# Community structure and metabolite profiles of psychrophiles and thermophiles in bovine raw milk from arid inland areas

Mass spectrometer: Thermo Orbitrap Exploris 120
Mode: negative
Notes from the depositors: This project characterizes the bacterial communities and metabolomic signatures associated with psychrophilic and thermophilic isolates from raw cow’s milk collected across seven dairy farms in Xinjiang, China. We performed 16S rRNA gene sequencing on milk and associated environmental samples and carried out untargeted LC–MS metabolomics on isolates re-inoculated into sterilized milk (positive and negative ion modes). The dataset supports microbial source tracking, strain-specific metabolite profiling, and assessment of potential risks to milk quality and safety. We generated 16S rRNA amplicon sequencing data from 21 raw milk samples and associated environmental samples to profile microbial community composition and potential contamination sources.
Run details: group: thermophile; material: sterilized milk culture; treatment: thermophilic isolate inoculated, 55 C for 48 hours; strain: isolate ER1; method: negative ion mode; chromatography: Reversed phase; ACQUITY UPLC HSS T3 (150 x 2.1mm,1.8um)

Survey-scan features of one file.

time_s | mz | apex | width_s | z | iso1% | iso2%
204 | 149.9371 | 1.9e4 | 118 | - | - | -
205 | 117.9289 | 7.3e4 | 8 | - | - | -
206 | 102.9338 | 2.3e4 | 7 | - | - | -
206 | 501.1623 | 1.5e4 | 3 | 1 | 29 | -
206 | 574.9379 | 1.1e4 | 80 | - | - | -
207 | 194.9245 | 1.5e4 | 27 | - | - | -
208 | 112.9863 | 4.7e4 | 3 | - | - | -
208 | 276.9195 | 1.5e4 | 116 | - | - | -
208 | 209.0821 | 1.1e4 | 11 | - | - | -
209 | 117.9288 | 7.4e4 | 2 | - | - | -
209 | 146.9236 | 3.8e4 | 149 | - | - | -
210 | 193.9269 | 2.1e4 | 93 | - | - | -
210 | 323.8847 | 2.1e4 | 104 | - | - | -
210 | 339.1088 | 1.2e5 | 3 | 1 | 16 | -
210 | 402.1046 | 1.3e4 | 3 | - | - | -
210 | 457.0451 | 1.0e4 | 3 | - | - | -
212 | 438.8636 | 1.6e4 | 79 | - | - | -
213 | 192.9291 | 3.5e4 | 148 | - | - | -
213 | 195.9141 | 1.1e4 | 14 | - | - | -
213 | 194.9244 | 1.6e4 | 3 | - | - | -
214 | 128.0355 | 3.0e4 | 2 | - | - | -
214 | 183.1029 | 1.2e4 | 25 | - | - | -
215 | 183.0050 | 3.1e4 | 4 | - | - | -
216 | 195.9140 | 1.1e4 | 5 | - | - | -
216 | 437.8670 | 1.0e4 | 70 | - | - | -
217 | 369.1195 | 3.1e4 | 3 | 1 | 19 | -
217 | 501.1625 | 1.4e4 | 3 | - | - | -
218 | 455.1565 | 1.9e4 | 2 | 1 | 30 | -
219 | 189.0195 | 3.0e4 | 3 | - | - | -
219 | 244.9977 | 1.3e4 | 17 | - | - | -
219 | 148.9190 | 1.8e4 | 86 | - | - | -
219 | 257.0459 | 1.6e4 | 3 | - | - | -
220 | 194.9245 | 1.9e4 | 7 | - | - | -
220 | 195.9135 | 1.0e4 | 8 | - | - | -
221 | 230.9972 | 2.1e4 | 3 | - | - | -
221 | 117.9289 | 8.3e4 | 9 | - | - | -
221 | 322.8872 | 4.0e4 | 122 | - | - | -
222 | 130.9927 | 1.1e4 | 14 | - | - | -
223 | 175.0402 | 3.7e4 | 3 | - | - | -
223 | 290.9339 | 2.2e4 | 144 | - | - | -
223 | 193.0508 | 1.6e4 | 8 | - | - | -
223 | 421.1368 | 1.9e4 | 4 | - | - | -
223 | 191.0353 | 1.4e5 | 3 | 1 | 11 | -
224 | 117.9289 | 9.0e4 | 4 | - | - | -
224 | 101.0246 | 6.4e4 | 18 | - | - | -
224 | 168.9896 | 1.6e4 | 2 | - | - | -
224 | 114.9343 | 4.1e4 | 26 | - | - | -
224 | 375.1315 | 1.0e4 | 4 | - | - | -
224 | 212.9794 | 1.1e4 | 3 | - | - | -
225 | 194.9244 | 1.7e4 | 7 | - | - | -
225 | 213.9640 | 1.1e4 | 9 | - | - | -
225 | 144.9160 | 2.1e4 | 96 | - | - | -
225 | 104.9292 | 1.2e4 | 68 | - | - | -
226 | 207.0124 | 1.2e4 | 2 | - | - | -
227 | 324.8824 | 1.9e4 | 87 | - | - | -
227 | 195.9135 | 1.1e4 | 19 | - | - | -
227 | 213.0156 | 2.1e4 | 3 | - | - | -
228 | 194.9243 | 1.4e4 | 2 | - | - | -
228 | 306.9096 | 1.6e4 | 80 | - | - | -
228 | 194.9887 | 1.2e4 | 15 | - | - | -
229 | 117.9288 | 9.6e4 | 3 | - | - | -
229 | 194.9244 | 1.5e4 | 6 | - | - | -
229 | 213.0258 | 2.9e4 | 32 | - | - | -
230 | 101.0246 | 6.5e4 | 4 | - | - | -
230 | 237.0804 | 1.4e4 | 3 | - | - | -
230 | 121.0297 | 7.5e4 | 4 | 1 | 9 | -
230 | 173.0556 | 1.1e4 | 10 | - | - | -
231 | 183.0049 | 2.4e4 | 13 | - | - | -
232 | 385.1146 | 1.4e4 | 2 | - | - | -
232 | 355.1101 | 1.2e4 | 6 | - | - | -
232 | 361.1508 | 1.8e4 | 4 | - | - | -
232 | 103.0403 | 1.8e4 | 6 | - | - | -
232 | 319.1337 | 1.6e4 | 7 | - | - | -
232 | 175.0402 | 1.2e4 | 3 | - | - | -
233 | 101.0246 | 6.5e4 | 3 | 1 | 6 | -
233 | 182.0097 | 3.9e4 | 17 | - | - | -
233 | 166.0512 | 1.6e4 | 6 | - | - | -
233 | 450.9950 | 2.8e4 | 5 | - | - | -
235 | 341.0736 | 3.2e4 | 2 | - | - | -
235 | 275.0540 | 1.4e4 | 8 | - | - | -
236 | 211.0986 | 2.1e4 | 15 | - | - | -
236 | 117.9288 | 1.1e5 | 5 | - | - | -
236 | 311.1979 | 3.4e4 | 3 | 1 | 20 | -
236 | 221.0821 | 3.3e4 | 5 | - | - | -
236 | 229.1448 | 1.2e4 | 41 | - | - | -
236 | 237.0772 | 1.2e4 | 3 | - | - | -
237 | 228.1608 | 2.4e4 | 3 | - | - | -
237 | 223.0977 | 1.1e4 | 5 | - | - | -
237 | 128.0355 | 3.6e4 | 32 | - | - | -
237 | 470.1355 | 1.6e4 | 3 | - | - | -
237 | 313.2137 | 1.0e4 | 3 | - | - | -
238 | 243.1605 | 2.5e4 | 6 | - | - | -
238 | 169.0872 | 1.3e4 | 13 | - | - | -
238 | 149.0246 | 1.0e4 | 4 | - | - | -
238 | 101.0246 | 6.6e4 | 5 | - | - | -
238 | 173.0555 | 1.3e4 | 10 | - | - | -
238 | 455.1496 | 3.4e4 | 3 | 1 | 29 | -
238 | 485.1826 | 1.1e4 | 2 | - | - | -
238 | 418.2198 | 1.1e4 | 3 | - | - | -
239 | 255.9684 | 1.7e4 | 99 | - | - | -
239 | 117.9288 | 1.2e5 | 2 | - | - | -
239 | 111.0202 | 4.7e4 | 59 | - | - | -
239 | 194.9243 | 1.4e4 | 5 | - | - | -
240 | 143.9158 | 1.6e5 | 231 | - | - | -
240 | 195.9137 | 1.1e4 | 17 | - | - | -
240 | 357.2399 | 1.5e5 | 3 | 1 | 18 | -
240 | 457.1658 | 1.3e4 | 3 | - | - | -
240 | 134.8948 | 1.4e5 | 25 | - | - | -
240 | 238.0658 | 1.4e4 | 2 | - | - | -
240 | 117.9288 | 1.2e5 | 2 | - | - | -
240 | 315.1817 | 1.4e4 | 3 | - | - | -
241 | 197.0205 | 2.4e4 | 9 | - | - | -
242 | 129.0195 | 3.0e4 | 61 | - | - | -
242 | 683.2572 | 2.5e4 | 3 | - | - | -
242 | 539.2142 | 1.6e4 | 3 | - | - | -
242 | 383.0300 | 1.6e4 | 2 | - | - | -
242 | 195.9138 | 1.2e4 | 10 | - | - | -
242 | 537.1986 | 2.2e4 | 3 | 1 | 31 | -
242 | 549.1049 | 1.2e4 | 3 | - | - | -
243 | 259.9552 | 5.1e4 | 3 | - | - | -
243 | 227.1291 | 2.9e4 | 6 | - | - | -
243 | 261.9509 | 1.1e4 | 2 | - | - | -
244 | 101.0246 | 7.0e4 | 8 | - | - | -
244 | 173.0555 | 1.2e4 | 10 | - | - | -
244 | 117.9288 | 1.3e5 | 3 | - | - | -
244 | 130.9838 | 3.0e4 | 52 | - | - | -
244 | 141.9213 | 1.1e4 | 23 | - | - | -
245 | 193.0509 | 4.8e4 | 3 | 1 | 11 | -
246 | 567.3546 | 1.8e4 | 3 | - | - | -
246 | 213.1497 | 1.3e4 | 2 | - | - | -
246 | 266.0058 | 1.2e4 | 2 | - | - | -
246 | 135.0453 | 4.0e4 | 3 | - | - | -
246 | 257.1398 | 1.4e4 | 2 | - | - | -
246 | 478.9296 | 1.1e4 | 36 | - | - | -
246 | 114.9348 | 5.8e4 | 1 | - | - | -
246 | 314.0676 | 1.4e4 | 3 | - | - | -
247 | 306.0413 | 1.5e4 | 2 | - | - | -
247 | 195.9134 | 1.1e4 | 5 | - | - | -
247 | 117.9288 | 1.4e5 | 4 | - | - | -
247 | 114.9342 | 6.1e4 | 1 | - | - | -
247 | 100.9338 | 5.8e4 | 23 | - | - | -
247 | 191.0352 | 1.6e4 | 3 | - | - | -
247 | 318.8880 | 1.1e4 | 16 | - | - | -
247 | 401.0884 | 3.2e4 | 2 | 1 | 22 | -
248 | 395.0715 | 1.8e4 | 2 | - | - | -
248 | 196.0253 | 2.5e4 | 4 | - | - | -
248 | 460.9568 | 1.8e4 | 100 | - | - | -
248 | 189.0771 | 1.5e4 | 3 | - | - | -
248 | 447.1876 | 6.4e4 | 2 | 1 | 25 | -
248 | 271.1204 | 5.0e4 | 4 | 1 | 21 | -
248 | 241.0542 | 1.3e4 | 2 | - | - | -
249 | 112.9863 | 6.3e4 | 2 | - | - | -
249 | 215.1290 | 1.3e4 | 10 | - | - | -
249 | 211.0361 | 1.2e4 | 4 | - | - | -
249 | 163.0403 | 4.0e4 | 2 | - | - | -
249 | 194.8966 | 2.0e4 | 14 | - | - | -
250 | 414.2135 | 4.9e4 | 3 | 1 | 30 | -
250 | 272.1045 | 1.4e4 | 5 | - | - | -
250 | 112.9858 | 6.9e4 | 7 | - | - | -
250 | 194.9245 | 1.6e4 | 16 | - | - | -
250 | 145.0144 | 1.3e4 | 6 | - | - | -
250 | 376.8574 | 1.2e4 | 4 | - | - | -
250 | 204.9466 | 1.1e4 | 4 | - | - | -
250 | 512.9671 | 1.0e4 | 13 | - | - | -
251 | 269.1399 | 1.2e4 | 3 | - | - | -
251 | 117.9288 | 1.5e5 | 5 | - | - | -
251 | 101.0246 | 6.4e4 | 6 | - | - | -
251 | 244.9857 | 1.5e5 | 6 | 1 | 6 | -
251 | 551.2142 | 6.4e4 | 3 | 1 | 29 | -
251 | 484.9775 | 1.3e4 | 6 | - | - | -
252 | 180.9895 | 5.0e4 | 7 | - | - | -
252 | 268.0686 | 1.1e4 | 2 | - | - | -
252 | 290.8942 | 1.0e4 | 22 | - | - | -
252 | 327.2180 | 1.6e4 | 3 | - | - | -
252 | 459.0454 | 1.1e4 | 13 | - | - | -
253 | 236.0786 | 2.7e4 | 2 | - | - | -
253 | 173.0555 | 1.3e4 | 5 | - | - | -
253 | 100.9338 | 6.9e4 | 12 | - | - | -
253 | 188.1116 | 1.5e4 | 2 | - | - | -
253 | 195.9132 | 1.0e4 | 9 | - | - | -
253 | 195.9142 | 1.0e4 | 9 | - | - | -
253 | 193.9111 | 1.0e4 | 26 | - | - | -
253 | 342.1014 | 2.0e4 | 2 | - | - | -
253 | 295.8393 | 1.2e4 | 4 | - | - | -
253 | 118.9271 | 4.0e4 | 54 | - | - | -
253 | 240.9943 | 3.4e4 | 2 | - | - | -
253 | 243.1605 | 2.2e4 | 4 | - | - | -
253 | 118.9329 | 1.6e4 | 7 | - | - | -
254 | 239.1292 | 1.4e5 | 2 | 1 | 14 | -
254 | 195.1392 | 5.2e4 | 2 | - | - | -
254 | 751.3565 | 1.0e4 | 1 | - | - | -
254 | 118.9664 | 1.0e4 | 35 | - | - | -
254 | 414.2138 | 3.1e4 | 3 | - | - | -
254 | 199.0977 | 1.3e4 | 13 | - | - | -
254 | 237.1135 | 1.8e4 | 2 | - | - | -
254 | 318.9052 | 1.6e4 | 3 | - | - | -
254 | 200.9865 | 1.1e4 | 6 | - | - | -
255 | 316.9081 | 1.2e4 | 3 | - | - | -
255 | 320.9022 | 1.1e4 | 3 | - | - | -
255 | 224.0565 | 1.6e4 | 3 | - | - | -
